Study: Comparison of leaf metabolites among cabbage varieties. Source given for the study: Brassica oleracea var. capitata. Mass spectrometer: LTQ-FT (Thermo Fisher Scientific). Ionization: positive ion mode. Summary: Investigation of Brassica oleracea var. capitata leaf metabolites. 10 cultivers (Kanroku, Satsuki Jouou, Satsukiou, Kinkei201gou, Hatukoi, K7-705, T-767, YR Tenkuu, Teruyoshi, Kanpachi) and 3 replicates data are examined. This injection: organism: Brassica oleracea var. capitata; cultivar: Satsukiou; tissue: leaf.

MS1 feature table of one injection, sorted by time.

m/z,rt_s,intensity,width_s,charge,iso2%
237.187,2771,9.1e3,17,-,-
686.454,2771,6.6e3,61,-,-
1133.743,2773,3.1e4,409,-,-
711.485,2773,1.5e4,17,-,-
309.997,2776,2.4e4,23,-,-
1065.636,2776,8.6e3,29,-,-
376.022,2778,2.1e4,13,-,-
1118.650,2778,2.0e4,197,-,-
378.018,2778,1.5e4,19,-,-
784.586,2778,1.4e4,44,-,-
1146.754,2778,1.2e4,50,-,-
1083.687,2778,1.1e4,42,-,-
545.943,2778,1.1e4,38,-,-
810.455,2778,8.8e3,116,2,-
224.186,2778,6.6e3,19,-,-
702.478,2778,4.7e3,32,-,-
376.051,2780,7.0e3,58,-,-
266.232,2782,2.3e4,25,-,-
883.505,2782,1.2e4,17,-,-
756.555,2784,3.5e4,121,1,-
556.173,2784,2.0e4,33,-,-
900.533,2784,1.9e4,21,-,-
463.131,2784,1.7e4,89,-,-
741.527,2784,1.0e4,44,-,-
742.538,2784,9.9e3,13,-,-
311.994,2784,8.9e3,11,-,-
727.532,2784,8.1e3,19,-,-
308.000,2786,2.8e4,10,-,-
249.206,2786,1.3e4,48,-,-
378.018,2788,1.5e4,37,-,-
599.503,2788,1.4e4,35,-,-
1140.574,2788,1.1e4,37,-,-
810.499,2788,8.6e3,23,-,-
1022.771,2790,1.1e4,25,-,-
709.467,2792,1.6e4,33,-,-
382.029,2794,3.0e4,27,-,-
327.271,2794,2.2e4,19,-,-
541.281,2797,3.5e4,8,-,-
540.603,2797,1.3e4,6,-,-
701.475,2797,1.3e4,48,-,-
818.915,2797,1.2e4,59,-,-
540.594,2797,1.1e4,46,-,-
266.232,2799,2.6e4,17,-,-
253.086,2799,1.6e4,21,-,-
756.513,2799,6.4e3,33,-,-
835.535,2801,1.2e4,23,-,-
998.770,2801,1.1e4,27,-,-
608.267,2801,9.3e3,52,-,-
1125.726,2801,8.4e3,38,-,-
811.402,2803,1.9e4,67,-,-
397.382,2803,1.1e4,77,-,-
707.450,2803,9.8e3,29,-,-
707.493,2803,6.0e3,12,-,-
1495.782,2805,1.5e4,29,-,-
1101.768,2805,9.9e3,66,-,-
338.342,2807,1.2e4,45,-,-
728.486,2807,4.0e3,31,-,-
1123.717,2811,3.0e4,50,-,-
308.000,2811,2.8e4,12,-,-
377.047,2811,1.2e4,52,-,-
710.451,2811,8.2e3,45,-,-
628.172,2811,7.1e3,37,-,-
381.029,2811,6.7e3,41,-,-
827.563,2813,1.7e4,16,-,-
345.282,2813,1.7e4,14,-,-
726.442,2813,8.1e3,25,-,-
266.232,2815,2.2e4,21,-,-
1134.746,2815,1.2e4,74,-,-
833.500,2815,8.1e3,21,-,-
382.037,2817,8.3e3,21,-,-
726.378,2819,1.1e4,23,-,-
811.440,2819,6.8e3,56,-,-
728.523,2821,3.4e4,230,-,-
309.997,2821,2.1e4,14,-,-
555.175,2821,2.0e4,164,-,-
1142.660,2821,1.6e4,33,-,-
1125.607,2821,1.2e4,19,-,-
382.029,2823,3.2e4,70,-,-
236.180,2823,1.7e4,86,-,-
345.282,2823,1.4e4,19,-,-
710.472,2823,1.3e4,12,-,-
1021.767,2823,1.3e4,90,-,-
397.383,2823,7.1e3,21,-,-
610.308,2823,6.9e3,45,-,-
541.281,2825,3.0e4,55,-,-
610.296,2825,1.7e4,43,-,-
1101.615,2825,1.3e4,157,-,-
223.505,2825,1.2e4,31,-,-
308.000,2827,3.3e4,12,-,-
376.021,2827,1.4e4,19,-,-
378.049,2827,1.1e4,31,-,-
810.939,2827,9.8e3,45,-,-
709.496,2830,1.4e4,31,-,-
724.458,2830,9.6e3,72,-,-
235.165,2830,9.2e3,62,-,-
811.876,2830,7.5e3,19,-,-
266.232,2832,1.8e4,16,-,-
554.190,2832,5.6e3,19,-,-
784.586,2834,1.3e4,29,-,-
1118.764,2834,1.2e4,150,-,-
235.186,2834,1.2e4,27,-,-
685.496,2834,1.2e4,62,-,-
640.287,2834,1.1e4,45,-,-
833.500,2834,1.0e4,27,-,-
702.477,2834,9.2e3,37,-,-
810.841,2834,5.1e3,19,-,-
551.853,2836,1.7e4,84,-,-
378.018,2836,1.5e4,27,-,-
311.995,2836,1.2e4,95,-,-
1316.740,2836,1.1e4,45,-,-
1125.728,2838,9.9e3,21,-,-
609.269,2840,2.3e4,82,-,-
309.997,2842,2.3e4,25,-,-
701.475,2842,1.2e4,33,-,-
381.035,2844,4.6e4,62,-,-
726.332,2844,9.4e3,23,-,-
708.435,2844,7.8e3,59,-,-
327.271,2846,2.9e4,63,-,-
376.021,2846,1.9e4,18,-,-
725.476,2846,9.3e3,37,-,-
598.491,2846,9.1e3,26,-,-
710.469,2848,9.9e3,12,-,-
685.466,2848,9.9e3,12,-,-
726.470,2848,9.9e3,31,-,-
1153.154,2848,9.0e3,22,-,-
1121.732,2850,1.5e4,88,-,-
253.086,2850,8.6e3,39,-,-
376.052,2850,6.7e3,35,-,-
707.439,2852,1.3e4,35,-,-
712.470,2852,8.3e3,22,-,-
540.593,2854,1.1e4,45,-,-
1125.764,2854,8.8e3,27,-,-
345.282,2856,1.5e4,31,-,-
709.467,2856,1.1e4,18,-,-
596.476,2856,8.2e3,16,-,-
728.366,2858,8.8e3,27,-,-
610.212,2858,5.8e3,14,-,-
784.586,2860,1.1e4,39,-,-
716.525,2860,8.2e3,12,-,-
308.000,2862,3.0e4,43,-,-
998.770,2862,1.3e4,45,-,-
1139.697,2862,9.1e3,26,-,-
828.578,2862,8.8e3,22,-,-
713.504,2862,7.7e3,8,-,-
556.173,2864,2.1e4,116,-,-
1101.629,2864,1.7e4,185,-,-
776.233,2864,1.3e4,33,-,-
702.525,2864,9.8e3,26,-,-
1102.769,2864,7.8e3,23,-,-
266.232,2866,1.8e4,18,-,-
634.452,2866,1.2e4,14,-,-
379.045,2866,1.1e4,26,-,-
236.187,2866,5.3e3,20,-,-
381.035,2868,4.1e4,19,-,-
537.149,2868,1.6e4,31,-,-
698.448,2868,1.5e4,23,-,-
1140.700,2868,1.1e4,31,-,-
1104.706,2868,1.1e4,53,-,-
352.259,2868,8.7e3,17,-,-
702.473,2868,8.6e3,37,-,-
540.929,2868,7.5e3,16,-,-
541.281,2870,1.7e4,27,-,-
630.191,2870,1.1e4,66,-,-
1119.767,2870,9.6e3,49,-,-
1102.636,2870,9.4e3,37,-,-
235.187,2870,8.3e3,20,-,-
545.944,2870,7.8e3,10,-,-
725.475,2874,7.8e3,37,-,-
1124.722,2877,2.9e4,183,-,-
382.029,2877,2.8e4,13,-,-
376.021,2877,1.8e4,17,-,-
760.593,2877,1.3e4,39,-,-
599.503,2877,1.3e4,78,-,-
1020.755,2877,9.7e3,47,-,-
709.453,2877,9.5e3,15,-,-
353.268,2879,1.8e4,13,-,-
825.548,2879,1.1e4,33,-,-
693.421,2881,3.3e4,15,1,-
380.039,2881,2.8e4,31,-,-
710.448,2881,2.8e4,15,-,-
223.509,2881,1.2e4,29,-,-
1102.617,2881,1.1e4,74,-,-
711.482,2881,8.9e3,23,-,-
497.111,2885,1.4e4,23,-,-
1122.643,2885,1.1e4,45,-,-
519.138,2885,9.7e3,21,-,-
714.474,2885,6.7e3,43,-,-
540.595,2885,5.7e3,13,-,-
717.556,2887,8.1e3,15,-,-
1065.638,2889,1.6e4,29,-,-
685.496,2889,1.0e4,33,-,-
826.515,2889,9.7e3,10,-,-
727.327,2889,8.6e3,15,-,-
308.000,2891,2.9e4,29,-,-
376.021,2891,1.5e4,15,-,-
1125.728,2891,1.0e4,23,-,-
1120.653,2891,1.0e4,25,-,-
711.463,2891,8.9e3,21,-,-
686.448,2891,8.1e3,19,-,-
628.208,2891,6.7e3,14,-,-
